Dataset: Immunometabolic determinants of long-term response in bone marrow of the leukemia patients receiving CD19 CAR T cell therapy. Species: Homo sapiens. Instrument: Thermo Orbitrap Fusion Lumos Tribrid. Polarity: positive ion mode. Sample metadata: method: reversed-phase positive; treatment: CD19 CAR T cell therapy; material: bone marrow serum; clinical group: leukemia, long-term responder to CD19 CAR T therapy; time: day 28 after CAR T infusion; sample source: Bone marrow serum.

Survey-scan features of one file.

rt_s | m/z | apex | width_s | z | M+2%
59 | 980.1368 | 2.2e6 | 3 | - | -
59 | 734.9761 | 2.2e6 | 5 | - | -
59 | 616.8565 | 2.2e6 | 3 | - | -
59 | 1138.7737 | 2.2e6 | 3 | - | -
59 | 1025.4619 | 2.2e6 | 3 | - | -
59 | 1093.4495 | 2.1e6 | 3 | 3 | -
59 | 1348.7402 | 2.1e6 | 3 | - | -
59 | 1116.1122 | 2.1e6 | 3 | - | -
59 | 532.8950 | 1.9e6 | 5 | - | -
59 | 1065.7967 | 1.9e6 | 5 | - | -
59 | 802.9635 | 1.9e6 | 5 | - | -
59 | 684.9262 | 1.9e6 | 3 | - | -
59 | 975.1463 | 1.9e6 | 3 | - | -
59 | 1156.1118 | 1.9e6 | 3 | 3 | -
59 | 1184.0993 | 1.8e6 | 3 | - | -
59 | 1076.1119 | 1.8e6 | 2 | - | -
59 | 922.8820 | 1.7e6 | 3 | - | -
59 | 1161.4358 | 1.6e6 | 4 | - | -
59 | 677.9181 | 1.5e6 | 5 | - | -
59 | 1048.4585 | 1.5e6 | 3 | - | -
59 | 956.8752 | 1.5e6 | 3 | - | -
59 | 1121.4343 | 1.5e6 | 3 | - | -
59 | 1315.2511 | 1.4e6 | 3 | - | -
59 | 540.8874 | 1.4e6 | 6 | - | -
59 | 1071.4542 | 1.4e6 | 3 | - | -
59 | 609.9309 | 1.4e6 | 3 | - | -
59 | 888.8879 | 1.4e6 | 3 | - | -
59 | 1153.2698 | 1.3e6 | 3 | 2 | -
59 | 1221.2574 | 1.3e6 | 3 | - | -
59 | 692.9132 | 1.2e6 | 3 | - | -
59 | 980.4724 | 1.2e6 | 3 | - | -
59 | 413.2665 | 1.2e6 | 8 | - | -
59 | 975.4822 | 1.1e6 | 3 | - | -
59 | 779.8991 | 1.1e6 | 5 | - | -
59 | 870.9511 | 1.1e6 | 5 | - | -
59 | 1008.1239 | 1.1e6 | 3 | - | -
59 | 171.0628 | 1.1e6 | 10 | - | -
59 | 1111.4542 | 1.0e6 | 3 | 3 | -
59 | 1030.7879 | 9.9e5 | 3 | - | -
59 | 881.8795 | 9.4e5 | 4 | - | -
